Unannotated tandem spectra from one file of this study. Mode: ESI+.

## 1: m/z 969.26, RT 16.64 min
645.1116; 198
807.3990; 183
849.1554; 167
883.6881; 506
884.7126; 162
909.2772; 825
910.3469; 330
921.6877; 255
922.7314; 215
923.5983; 298
924.5007; 302
925.5553; 288
931.5320; 245
934.1625; 158
949.1460; 171
949.7517; 999
950.7051; 988
951.7177; 911

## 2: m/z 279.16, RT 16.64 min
94.9474; 142
147.1102; 108
181.1353; 98
195.1645; 121
196.8943; 286
205.0838; 374
206.1389; 122
206.9731; 124
209.1793; 127
219.0666; 167
221.1868; 498
233.0454; 317
234.1877; 127
235.1491; 493
249.1661; 165
250.1261; 150
261.2635; 999
262.2314; 627

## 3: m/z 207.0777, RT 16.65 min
84.0111; 83
111.1284; 137
123.0915; 202
125.1026; 235
149.1376; 254
150.0579; 169
151.1783; 999
165.2050; 64
167.2010; 46
168.0858; 47
176.9519; 70
179.1637; 99
180.0972; 99
181.1321; 140
190.1987; 313
191.2002; 960
192.1274; 211
193.2171; 39

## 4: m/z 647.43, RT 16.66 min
535.2308; 125
557.3105; 81
558.2912; 67
574.2317; 96
585.5690; 68
587.1519; 76
588.2260; 90
589.2051; 89
599.7899; 88
601.2000; 89
602.2432; 241
603.3373; 195
604.3056; 173
617.3524; 91
618.2450; 64
628.3420; 654
629.4307; 999
630.3630; 339

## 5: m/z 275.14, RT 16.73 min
134.1486; 228
150.1675; 122
170.9623; 118
175.0347; 119
177.0567; 118
192.1720; 189
214.1016; 220
214.9992; 174
217.1714; 355
218.2540; 131
226.1644; 105
230.0877; 352
231.1436; 130
233.0906; 103
247.0080; 183
255.9064; 999
256.8766; 836
259.1312; 482

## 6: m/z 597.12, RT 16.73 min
509.5880; 77
511.3868; 84
512.0604; 124
513.0289; 121
521.9052; 118
523.2280; 102
537.3353; 103
538.3086; 84
539.3479; 102
550.5458; 140
551.4495; 91
552.2250; 146
553.4169; 206
561.1256; 81
567.4293; 97
578.3817; 663
579.3831; 999
580.4350; 86

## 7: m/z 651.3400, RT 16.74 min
523.4441; 124
565.8251; 154
567.1115; 160
574.0317; 112
575.0918; 138
576.1652; 208
577.1865; 230
578.1818; 156
582.1882; 145
591.3071; 131
592.4475; 167
603.6851; 114
604.9302; 242
606.1620; 450
607.3552; 219
632.3792; 999
633.4246; 971
634.3606; 280

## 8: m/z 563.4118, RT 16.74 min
393.2633; 65
473.4059; 69
478.4260; 84
479.1815; 103
489.3430; 107
495.1658; 98
503.4595; 88
504.6036; 79
505.4492; 108
516.4518; 109
517.4467; 148
518.4615; 122
519.3983; 158
520.3751; 70
543.8531; 114
544.6260; 872
545.5432; 999
546.5002; 135

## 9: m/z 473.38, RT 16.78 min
387.2525; 63
388.2021; 73
398.2222; 75
399.3625; 70
401.3536; 79
405.1740; 91
413.2148; 103
414.2699; 78
415.2159; 138
426.3477; 93
427.1731; 135
428.1429; 148
429.2821; 145
430.2626; 70
437.3930; 103
454.3837; 632
455.2909; 999
456.4330; 574

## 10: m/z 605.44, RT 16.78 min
489.3484; 77
522.0076; 78
531.1528; 105
531.9688; 103
533.1177; 87
536.8672; 135
537.9604; 101
543.3405; 84
544.4224; 78
547.2469; 123
558.6440; 156
559.3772; 131
560.0627; 172
561.0444; 139
562.2709; 156
586.3842; 416
587.4562; 999
588.3931; 418

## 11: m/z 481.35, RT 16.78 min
339.0392; 111
362.3438; 168
392.1752; 122
397.2140; 193
407.9805; 119
419.4540; 144
420.4220; 122
421.0861; 127
423.4953; 113
434.7033; 185
435.5081; 141
436.2801; 221
437.2044; 254
438.4214; 235
445.3569; 125
462.3286; 964
463.2652; 999
464.3029; 898

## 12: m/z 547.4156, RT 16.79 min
475.2321; 60
476.3464; 78
477.3515; 87
481.0822; 63
488.1778; 68
489.2297; 94
490.2939; 82
502.2410; 125
503.2011; 160
504.2811; 188
505.2881; 185
506.3372; 71
513.3547; 79
520.2468; 61
529.6696; 86
530.3656; 830
531.3897; 999
532.4165; 392

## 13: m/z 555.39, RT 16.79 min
442.6641; 65
480.8902; 64
482.3176; 85
486.1064; 82
494.2761; 99
495.4276; 70
496.2651; 68
497.2167; 72
507.3823; 76
508.3573; 89
509.4059; 87
510.3722; 196
511.3826; 90
518.3247; 66
535.7853; 117
536.4576; 795
537.4166; 999
538.4189; 217

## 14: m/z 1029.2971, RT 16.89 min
865.4781; 186
869.8124; 167
895.9425; 150
917.8481; 171
947.8713; 454
948.8716; 391
956.9539; 209
957.8960; 309
959.4948; 243
972.1757; 492
974.1736; 381
985.8007; 250
986.7631; 182
987.7908; 309
989.1930; 352
1013.9231; 673
1014.9249; 766
1015.9119; 999

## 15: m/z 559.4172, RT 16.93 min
471.3308; 85
472.0437; 84
473.1744; 90
474.2319; 79
482.2112; 69
484.1530; 126
485.4751; 62
487.7666; 71
495.4569; 89
499.5389; 135
510.2333; 121
511.2603; 371
512.2620; 200
513.2692; 156
521.3546; 87
538.4147; 765
539.4232; 999
540.4460; 623

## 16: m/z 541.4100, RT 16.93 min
455.7419; 80
469.3120; 59
473.1837; 75
480.2687; 77
481.3491; 70
482.3692; 72
483.4211; 70
494.4592; 62
495.3646; 183
496.3469; 133
497.4160; 93
498.3952; 65
504.4939; 57
505.3607; 77
506.3485; 66
522.4447; 664
523.4380; 999
524.4926; 389

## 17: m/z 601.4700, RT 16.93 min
487.2256; 63
488.1848; 66
515.6960; 127
516.9454; 86
517.7975; 58
527.1625; 218
528.2721; 54
541.4513; 96
542.6086; 62
543.4891; 146
544.5278; 54
554.2579; 65
555.3599; 227
556.4788; 120
557.3009; 95
582.4904; 470
583.5502; 999
584.4723; 280

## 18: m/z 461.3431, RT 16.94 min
291.2114; 41
334.1566; 41
377.1687; 43
389.4639; 64
393.1934; 39
400.3359; 51
401.4671; 94
403.4232; 57
414.1939; 76
415.3328; 106
417.4322; 84
418.5125; 38
424.2986; 83
425.4777; 136
431.3763; 67
442.4801; 999
443.4404; 846
444.4391; 89

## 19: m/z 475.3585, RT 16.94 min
361.3765; 41
363.4370; 46
377.2921; 38
403.2138; 37
405.4246; 42
417.3790; 41
418.4080; 50
419.4093; 92
429.4240; 50
430.3731; 82
431.3511; 97
432.3623; 43
433.3937; 76
441.4722; 79
447.4622; 37
458.4868; 820
459.4507; 999
460.4773; 161

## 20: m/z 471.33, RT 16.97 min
329.1876; 96
331.4086; 48
343.3445; 47
345.1622; 51
357.0495; 52
381.1356; 46
387.0544; 59
403.1786; 52
410.1147; 51
413.2478; 57
424.3066; 70
425.3061; 89
426.2220; 84
427.2126; 159
435.4515; 82
452.3996; 749
453.3932; 999
454.3922; 233

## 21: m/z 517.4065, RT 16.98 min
448.4909; 45
460.3933; 33
462.3806; 67
463.4519; 31
473.4811; 49
474.4591; 38
476.4491; 42
484.4558; 61
501.9058; 81
502.5420; 999
503.4669; 256
504.3614; 39

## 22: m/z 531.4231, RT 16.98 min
405.2350; 42
433.5024; 51
435.4860; 51
445.1143; 43
474.4123; 43
475.4022; 110
476.5248; 66
477.4339; 47
487.5173; 46
488.4362; 74
489.3948; 117
490.4216; 112
491.3979; 92
498.6600; 53
499.5086; 67
516.5275; 999
517.4606; 999
518.5795; 335

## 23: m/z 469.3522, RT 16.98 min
329.2468; 100
342.4034; 36
349.2810; 43
357.3101; 42
382.7949; 73
395.3941; 49
396.3828; 31
397.2964; 44
407.4326; 41
409.7011; 62
411.4899; 48
423.7524; 48
424.3989; 40
425.2502; 67
432.3772; 48
433.4686; 78
450.4641; 999
451.4087; 807

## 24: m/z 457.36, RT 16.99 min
301.2514; 47
315.3128; 77
331.2928; 96
345.3279; 46
384.4658; 57
385.4365; 64
398.4013; 80
399.3581; 81
400.3553; 53
410.4365; 61
411.2596; 78
413.4875; 106
420.4601; 51
421.3860; 144
422.3705; 44
438.4165; 947
439.3713; 999
440.4578; 722

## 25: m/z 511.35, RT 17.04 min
305.1712; 48
320.9909; 48
343.1817; 45
347.1497; 82
348.1392; 96
399.1667; 55
426.4517; 60
450.2538; 66
453.4628; 48
454.4824; 47
465.2364; 54
466.2501; 70
467.3473; 175
468.4382; 103
481.2551; 57
492.2795; 384
493.3785; 999
494.4016; 619

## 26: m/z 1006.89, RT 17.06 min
879.6689; 104
917.1178; 99
922.9100; 103
923.9597; 114
945.7997; 122
947.9260; 151
958.9998; 109
959.9573; 124
961.0929; 343
962.0074; 172
962.9236; 182
963.8489; 123
971.8739; 104
986.8433; 477
987.8608; 577
988.8738; 802
989.8307; 999
990.8749; 235

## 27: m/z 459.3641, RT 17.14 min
163.1556; 37
331.3572; 54
347.3193; 42
357.3698; 66
373.4463; 41
374.2628; 39
399.4255; 47
400.3111; 58
401.3842; 88
402.3186; 40
412.3616; 60
413.3264; 104
415.4840; 49
422.4503; 67
423.3647; 76
440.4236; 999
441.4219; 691
442.4053; 107

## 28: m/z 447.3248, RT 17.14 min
291.3271; 45
332.3623; 44
361.7905; 54
372.3197; 55
375.3053; 89
387.4471; 99
389.3368; 130
390.3792; 45
401.2737; 149
402.3767; 68
403.2890; 96
404.4821; 52
410.4657; 46
411.4518; 112
428.4144; 999
429.4040; 913
430.4594; 627
431.3208; 57

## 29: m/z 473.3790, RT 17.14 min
187.1821; 95
294.8597; 139
299.6840; 104
347.3199; 279
397.2657; 151
398.4037; 206
407.2642; 210
408.3053; 212
422.3417; 155
423.3451; 162
424.3766; 157
438.0391; 132
440.1039; 132
448.4933; 711
449.3774; 999
450.4517; 823
458.8191; 176
466.5576; 323

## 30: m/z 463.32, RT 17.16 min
320.2838; 46
352.2640; 35
361.3867; 38
388.2839; 48
390.3601; 38
402.3326; 60
404.4440; 61
418.3643; 87
420.3753; 65
426.4926; 45
427.5054; 36
432.2638; 33
444.4574; 999
445.4133; 330
446.4404; 68

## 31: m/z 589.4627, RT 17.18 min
417.3502; 50
472.5793; 78
484.3261; 54
500.8090; 77
513.3629; 51
514.4323; 55
523.4763; 59
525.4439; 88
527.3805; 172
538.4559; 115
539.3613; 167
540.3450; 135
541.3002; 80
542.3443; 50
549.4414; 82
566.4849; 599
567.4944; 999
568.4864; 389

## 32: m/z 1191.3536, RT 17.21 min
849.2704; 80
867.4053; 253
868.3707; 178
869.3433; 97
1011.3804; 170
1012.3828; 192
1013.3683; 81
1029.3478; 458
1030.3705; 454
1031.3961; 228
1071.3914; 67
1072.4067; 90
1131.3215; 824
1132.3672; 999
1133.3414; 496
1134.3466; 201
1173.4540; 75
1174.3226; 123

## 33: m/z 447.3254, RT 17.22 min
320.0362; 71
347.2727; 65
364.1482; 68
365.1431; 70
380.0745; 91
381.0310; 91
388.2310; 80
389.3126; 126
390.3232; 93
391.2837; 94
402.3178; 109
403.2073; 164
404.2131; 248
405.3248; 125
406.2741; 94
430.4191; 999
431.3310; 870
432.3533; 531

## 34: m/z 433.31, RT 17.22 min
243.2064; 84
332.1231; 79
347.3687; 82
361.1280; 94
372.1339; 97
374.2116; 98
375.3496; 91
386.0057; 182
387.1939; 165
388.1716; 215
389.2716; 145
390.3542; 94
397.4850; 81
403.2765; 109
404.2267; 99
414.3601; 759
415.3521; 999
416.4678; 544

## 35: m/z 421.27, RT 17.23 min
321.3391; 49
335.3060; 46
349.4066; 67
359.3337; 41
360.2903; 45
361.3465; 64
362.3861; 41
363.2970; 146
373.3486; 41
374.2618; 94
375.2554; 133
376.3358; 101
377.4000; 68
384.4735; 56
385.3580; 58
402.4170; 792
403.3245; 999
404.3522; 407

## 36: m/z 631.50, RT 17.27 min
468.2965; 45
474.0687; 45
489.5588; 53
510.1779; 50
516.8798; 46
558.6389; 50
570.3501; 114
571.3976; 56
583.4291; 45
584.5273; 105
585.6628; 61
586.3440; 74
587.3622; 50
588.4382; 49
600.4664; 69
612.5038; 999
613.5238; 339
614.4314; 149

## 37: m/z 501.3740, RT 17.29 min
367.0309; 49
368.3824; 98
383.3705; 50
412.3169; 52
436.4931; 51
448.5115; 75
449.4374; 76
450.3965; 108
452.3922; 78
454.6721; 55
458.5193; 110
459.4518; 101
466.4915; 64
476.4907; 999
477.4632; 716
478.4408; 841
479.5571; 68
494.5104; 285

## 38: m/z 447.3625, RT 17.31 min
250.0247; 98
329.3197; 68
373.0352; 89
374.6714; 108
376.8405; 90
386.4083; 116
398.2670; 69
400.2284; 127
401.3252; 126
402.3949; 117
408.4260; 98
409.4254; 139
410.4968; 79
416.3961; 83
426.4071; 809
427.3208; 977
428.4603; 999
429.1621; 117

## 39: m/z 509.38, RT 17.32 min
347.2254; 353
348.2651; 58
449.3506; 36
455.4128; 40
462.5385; 55
463.4378; 48
464.4881; 33
465.4675; 31
472.5503; 80
473.5759; 97
490.5085; 999
491.4817; 535
492.4862; 141

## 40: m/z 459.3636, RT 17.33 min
315.2787; 52
326.2909; 39
329.3665; 35
340.3214; 35
354.3542; 34
356.4284; 41
370.3364; 34
382.3952; 37
396.4462; 72
410.3604; 35
411.3267; 40
419.4869; 84
425.2672; 36
436.4642; 999
437.3792; 405
438.4686; 109
454.4814; 802
455.5595; 84

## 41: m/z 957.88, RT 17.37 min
468.1421; 43
474.2947; 58
508.4934; 51
657.6744; 55
898.9138; 61
909.9208; 62
911.9723; 85
912.9369; 56
914.8130; 44
919.9841; 100
920.8115; 45
923.0846; 54
937.9790; 999
938.9568; 600
939.8756; 379
940.8900; 626
941.9225; 96
955.8771; 52

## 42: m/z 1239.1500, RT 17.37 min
798.1268; 73
812.8941; 83
816.8004; 109
843.0216; 85
918.1578; 77
927.6571; 90
957.8855; 84
1095.7095; 98
1151.4572; 120
1178.1820; 80
1191.6533; 84
1192.6235; 128
1193.7449; 103
1202.0780; 101
1219.0825; 331
1219.9465; 999
1221.0110; 396
1222.0504; 130

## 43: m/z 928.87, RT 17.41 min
450.3316; 104
487.5718; 47
490.4437; 45
506.3376; 87
521.1085; 58
629.6443; 96
657.5635; 56
671.7780; 104
867.6616; 111
869.6858; 61
880.6320; 45
881.6145; 111
891.0894; 61
892.0026; 48
908.9852; 999
909.8533; 862
910.8472; 317
912.0297; 196

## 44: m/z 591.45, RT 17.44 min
335.1985; 60
435.0123; 68
491.4771; 67
503.5302; 78
504.6799; 76
519.5305; 64
530.5483; 81
531.4782; 87
532.4968; 112
533.4384; 74
543.6039; 74
544.4817; 169
545.4127; 190
546.4454; 77
555.4888; 109
572.5840; 999
573.5341; 999
574.4797; 346

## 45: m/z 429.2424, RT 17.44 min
149.1487; 39
301.3347; 63
302.2043; 51
315.3130; 34
316.3295; 78
317.2127; 59
345.2513; 74
368.2882; 47
370.4553; 60
384.4255; 59
385.3201; 67
392.3866; 44
393.4499; 105
398.4574; 43
400.6779; 47
410.4199; 999
411.4135; 822
419.1613; 59

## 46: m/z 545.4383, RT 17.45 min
468.5395; 37
478.6594; 37
479.5078; 36
480.5303; 41
485.5801; 56
491.5680; 34
492.5265; 52
493.3896; 64
494.4122; 39
495.5809; 47
502.4934; 64
503.4963; 177
504.6125; 45
520.5343; 999
521.5073; 699
522.5601; 264
529.3357; 40
538.6381; 115

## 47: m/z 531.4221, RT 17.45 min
451.5255; 44
464.5392; 38
466.4032; 65
467.4086; 30
468.5101; 40
471.5016; 49
478.4691; 74
479.3901; 87
481.4510; 52
488.6764; 129
489.5539; 125
490.5894; 40
497.4594; 41
506.4732; 999
507.4484; 845
508.5508; 301
515.0481; 44
524.6311; 220

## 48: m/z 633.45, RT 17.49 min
517.4081; 80
519.4221; 75
533.5547; 77
547.5010; 94
561.3730; 114
571.5216; 75
572.5566; 104
573.5017; 129
574.5760; 70
575.5172; 89
585.4360; 137
586.4816; 155
587.4845; 177
588.4617; 92
589.5872; 94
614.5697; 977
615.5445; 999
616.5344; 208

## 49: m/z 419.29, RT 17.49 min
249.2464; 45
291.3307; 48
293.3592; 70
304.2635; 42
305.3650; 55
308.3025; 45
319.1904; 42
359.2170; 45
360.3579; 53
361.3715; 106
362.4318; 42
373.3905; 137
374.2818; 82
375.2593; 121
383.3956; 191
400.4313; 827
401.3906; 999
402.3561; 359

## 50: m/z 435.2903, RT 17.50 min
305.2181; 99
307.3202; 67
321.2342; 87
363.3065; 62
368.0956; 76
375.4254; 78
377.3572; 119
388.0956; 127
389.2966; 170
390.2524; 113
391.2665; 190
392.3644; 140
399.2701; 148
404.3619; 58
405.3398; 87
416.4099; 999
417.3793; 979
418.4634; 504

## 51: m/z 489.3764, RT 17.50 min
392.0587; 32
394.4137; 37
406.3759; 37
410.2118; 34
420.2635; 38
432.2054; 47
433.3398; 37
435.4604; 44
446.7506; 64
447.4668; 65
448.4493; 84
449.2144; 84
450.3063; 55
458.5483; 39
463.3275; 32
474.4832; 999
475.4919; 733
476.5681; 206

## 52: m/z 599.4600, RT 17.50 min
469.9032; 86
471.2764; 101
514.2360; 72
526.2878; 113
527.4227; 94
538.7149; 108
539.4940; 68
541.5143; 77
551.9867; 62
552.9725; 130
553.6279; 74
554.4141; 132
555.3325; 139
556.3132; 75
563.2908; 81
580.3468; 461
581.5205; 999
582.5277; 211

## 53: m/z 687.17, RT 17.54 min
507.1881; 150
525.2131; 295
557.3118; 113
597.3510; 144
601.8914; 149
612.1221; 127
614.0221; 107
625.9806; 138
627.2949; 229
628.2454; 148
640.0554; 255
641.0525; 188
641.6693; 145
642.3066; 199
643.2858; 177
667.7849; 585
668.6370; 637
669.7620; 999

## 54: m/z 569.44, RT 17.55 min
407.2914; 104
494.0675; 71
499.9973; 71
507.4221; 71
508.1761; 64
509.2964; 171
510.1249; 92
511.1307; 72
522.2761; 87
523.2443; 68
524.2701; 166
525.3032; 98
526.2597; 62
532.4315; 100
533.3373; 105
550.3264; 821
551.2952; 999
552.3173; 144

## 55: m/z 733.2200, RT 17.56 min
604.3188; 86
605.5499; 86
649.9116; 129
657.9944; 95
666.2677; 89
672.5236; 81
686.4706; 87
687.1182; 121
687.7842; 112
688.5269; 96
689.2924; 141
690.3110; 152
697.1494; 99
698.1698; 87
713.8177; 185
714.5360; 190
715.2617; 999
716.2625; 555

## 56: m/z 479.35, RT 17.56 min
338.4026; 32
350.1342; 30
394.4600; 37
419.3393; 40
420.4827; 66
432.4471; 39
434.2501; 156
435.2312; 45
442.4934; 47
448.3451; 41
449.3120; 39
460.4589; 999
461.4229; 393
462.4081; 91

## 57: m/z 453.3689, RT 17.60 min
324.3574; 48
335.2337; 30
381.4146; 34
392.4121; 32
405.2693; 35
406.4307; 40
407.4228; 44
408.3939; 49
416.3983; 87
417.4710; 161
434.4541; 999
435.4062; 742
436.4464; 260

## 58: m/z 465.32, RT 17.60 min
394.4454; 32
406.4766; 30
419.4214; 54
420.4530; 45
428.3566; 40
429.4897; 103
434.3809; 31
446.5317; 999
447.5262; 433

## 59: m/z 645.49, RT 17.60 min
515.3035; 81
516.3788; 79
529.3942; 76
543.2273; 87
544.2399; 86
545.2642; 89
555.5125; 114
557.5085; 79
584.4102; 88
597.9403; 130
599.3185; 176
600.3111; 232
601.3506; 154
602.2002; 112
625.7540; 102
626.4948; 706
627.5778; 999
628.6001; 257

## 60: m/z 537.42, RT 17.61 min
375.0198; 46
408.2268; 41
436.9580; 203
469.1976; 55
476.3566; 57
477.3202; 49
478.2591; 57
479.3747; 51
490.2921; 49
491.3318; 112
492.3506; 112
493.3185; 158
494.3379; 40
501.4287; 67
507.2939; 41
518.4389; 755
519.3373; 999
520.3922; 154

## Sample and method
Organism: Bacillus
MS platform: LTQ FT
Study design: Bacterial colonies of many Bacillus and Pseudomonas strains were analysed by nanoDESI MS/MS to build a molecular network of their metabolites. The design compares strains across two genera without treatments.
Method: nanoDESI LTQ FT
Material: bacterial colony
Title: MS/MS networking guided analysis of molecule and gene cluster families - Figure 1
